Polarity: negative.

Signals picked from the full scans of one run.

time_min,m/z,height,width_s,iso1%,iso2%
14.90,238.863,1.1e1,6,-,-
14.90,240.865,1.1e1,12,-,-
14.91,588.179,1.9e1,14,-,-
14.93,145.902,8.9e0,7,-,-
14.96,308.773,9.1e0,9,-,-
14.98,154.943,9.1e0,21,-,-
15.00,325.174,1.8e1,16,-,-
15.00,140.899,1.4e1,7,-,-
15.00,178.886,1.0e1,7,-,-
15.00,171.100,1.0e1,6,-,-
15.00,237.867,8.1e0,7,-,-
15.02,259.819,1.2e1,6,-,-
15.02,1003.262,6.7e0,10,-,-
15.05,457.308,1.0e1,7,-,-
15.05,591.128,9.1e0,6,-,-
15.07,293.181,1.5e1,10,-,-
15.07,125.929,1.2e1,12,-,-
15.07,245.813,8.1e0,10,-,-
15.07,239.866,8.1e0,9,-,-
15.07,132.919,5.1e0,8,-,-
15.07,201.857,5.1e0,7,-,-
15.08,114.935,1.9e1,18,-,-
15.08,243.823,6.5e0,8,-,-
15.10,154.943,9.1e0,6,-,-
15.10,1001.261,6.1e0,8,-,-
15.12,258.814,1.9e1,17,-,-
15.12,180.940,6.6e0,6,-,-
15.15,926.217,1.9e1,13,-,-
15.17,262.820,2.3e1,15,-,-
15.17,259.819,1.3e1,6,-,-
15.19,237.870,1.5e1,7,-,-
15.22,293.178,1.6e1,20,-,-
15.22,882.993,4.1e0,10,-,-
15.24,143.898,2.1e1,35,-,-
15.24,260.815,1.7e1,22,-,-
15.24,167.877,1.3e1,29,-,-
15.24,118.931,1.2e1,8,-,-
15.24,1001.276,8.1e0,10,-,-
15.25,178.843,2.3e1,16,-,-
15.25,926.232,2.2e1,18,-,-
15.25,199.849,2.0e1,17,-,-
15.25,354.207,1.1e1,23,-,-
15.25,136.892,1.1e1,14,-,-
15.25,174.864,9.4e0,11,-,-
15.27,190.886,1.7e1,11,-,-
15.27,123.902,1.6e1,10,-,-
15.29,114.935,2.2e1,12,-,-
15.29,457.319,2.1e1,7,-,-
15.29,200.853,2.0e1,7,-,-
15.29,214.831,1.2e1,19,-,-
15.29,474.133,6.7e0,7,-,-
15.30,187.885,9.1e0,9,-,-
15.30,308.778,9.1e0,6,-,-
15.30,741.480,8.1e0,8,-,-
15.30,246.818,6.1e0,11,-,-
15.32,169.874,2.0e1,20,-,-
15.32,240.869,1.9e1,6,-,-
15.32,184.895,9.1e0,6,-,-
15.34,279.785,4.1e0,8,-,-
15.36,198.892,1.3e1,7,-,-
15.36,259.823,1.3e1,4,-,-
15.39,256.815,1.8e1,11,-,-
15.39,477.146,1.3e1,9,-,-
15.41,125.901,1.9e1,6,-,-
15.41,148.899,1.6e1,16,-,-
15.41,154.946,6.1e0,14,-,-
15.42,118.927,1.5e1,14,-,-
15.44,178.846,2.2e1,8,-,-
15.47,176.845,1.6e1,18,-,-
15.49,637.152,1.5e1,7,-,-
15.49,182.986,1.1e1,12,-,-
15.51,242.865,1.4e1,7,-,-
15.53,200.852,1.6e1,10,-,-
15.53,145.898,1.3e1,42,-,-
15.53,457.316,7.1e0,7,-,-
15.54,167.876,1.5e1,7,-,-
15.56,926.215,2.5e1,6,-,-
15.56,259.818,1.2e1,23,-,-
15.56,501.138,1.0e1,14,-,-
15.58,192.888,8.1e0,14,-,-
15.59,113.928,1.8e1,13,-,-
15.59,714.161,1.8e1,4,-,-
15.59,100.969,1.6e1,25,-,-
15.59,118.926,1.5e1,7,-,-
15.59,238.860,1.3e1,13,-,-
15.59,475.159,7.1e0,12,-,-
15.59,221.795,7.1e0,7,-,-
15.61,101.933,2.4e1,22,-,-
15.61,142.891,2.1e1,15,-,-
15.61,214.831,1.4e1,7,-,-
15.61,188.883,9.6e0,14,-,-
15.63,353.196,9.1e0,8,-,-
15.64,199.846,1.8e1,8,-,-
15.64,715.170,1.4e1,13,-,-
15.64,134.865,1.2e1,9,-,-
15.64,136.888,8.1e0,8,-,-
15.64,665.142,5.1e0,10,-,-
15.66,180.851,1.7e1,7,-,-
15.68,178.845,2.5e1,12,-,-
15.68,1001.269,1.3e1,12,-,-
